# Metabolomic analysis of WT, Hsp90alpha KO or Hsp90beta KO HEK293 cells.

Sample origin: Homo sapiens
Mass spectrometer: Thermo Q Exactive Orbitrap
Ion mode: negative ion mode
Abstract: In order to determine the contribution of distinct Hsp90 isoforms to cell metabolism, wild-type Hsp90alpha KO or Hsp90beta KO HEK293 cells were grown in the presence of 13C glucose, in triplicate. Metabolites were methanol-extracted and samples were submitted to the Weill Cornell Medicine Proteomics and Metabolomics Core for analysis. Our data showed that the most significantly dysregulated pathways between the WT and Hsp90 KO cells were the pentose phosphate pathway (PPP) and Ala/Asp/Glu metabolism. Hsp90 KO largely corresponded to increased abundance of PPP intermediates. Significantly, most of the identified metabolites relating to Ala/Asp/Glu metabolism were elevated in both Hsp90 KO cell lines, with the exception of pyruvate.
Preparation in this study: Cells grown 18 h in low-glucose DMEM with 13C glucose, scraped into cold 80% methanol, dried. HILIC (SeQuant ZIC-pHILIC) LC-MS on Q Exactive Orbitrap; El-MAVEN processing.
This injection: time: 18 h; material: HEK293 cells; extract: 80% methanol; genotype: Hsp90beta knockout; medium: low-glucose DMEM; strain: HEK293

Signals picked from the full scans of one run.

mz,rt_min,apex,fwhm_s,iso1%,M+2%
281.054,5.91,1.0e6,17,11,33
305.099,5.91,6.3e5,17,13,-
245.078,5.93,1.4e6,17,9,2
138.020,6.04,2.7e6,103,-,-
141.017,6.28,4.0e6,105,-,-
162.023,6.41,6.8e5,15,7,14
195.043,6.43,1.2e6,14,4,5
192.034,6.43,8.1e5,13,9,5
246.074,6.47,1.0e6,15,11,-
115.040,6.47,5.8e5,5,-,-
164.071,6.49,3.4e7,14,10,-
88.004,6.55,5.8e5,12,-,-
90.019,6.64,8.8e5,7,-,-
141.017,6.66,3.9e6,25,-,-
87.009,6.66,2.0e6,26,4,2
115.040,6.70,5.7e5,13,-,-
130.087,6.72,6.9e7,15,7,-
112.986,6.72,1.1e6,5,-,-
88.004,6.72,5.7e5,13,-,-
115.040,6.76,5.8e5,9,-,-
132.012,6.80,2.2e6,12,4,5
112.986,6.80,1.0e6,5,-,-
129.056,6.84,6.9e5,7,8,-
176.093,6.86,6.1e5,13,9,-
437.214,6.96,1.7e6,11,21,4
218.103,6.98,2.5e7,15,10,1
300.106,6.98,1.2e6,15,13,-
112.986,6.98,1.1e6,10,-,-
254.080,7.02,1.4e6,15,9,32
281.099,7.02,7.1e5,13,13,-
130.051,7.04,1.7e6,5,-,-
112.986,7.08,1.1e6,41,-,-
212.090,7.08,1.0e6,18,10,-
141.017,7.10,4.1e6,22,-,-
131.091,7.14,3.7e6,9,-,-
181.072,7.21,7.6e5,14,7,-
129.056,7.21,6.8e5,54,8,34
166.018,7.27,1.2e6,14,5,10
190.072,7.33,6.3e5,15,8,-
181.051,7.42,8.9e5,14,11,-
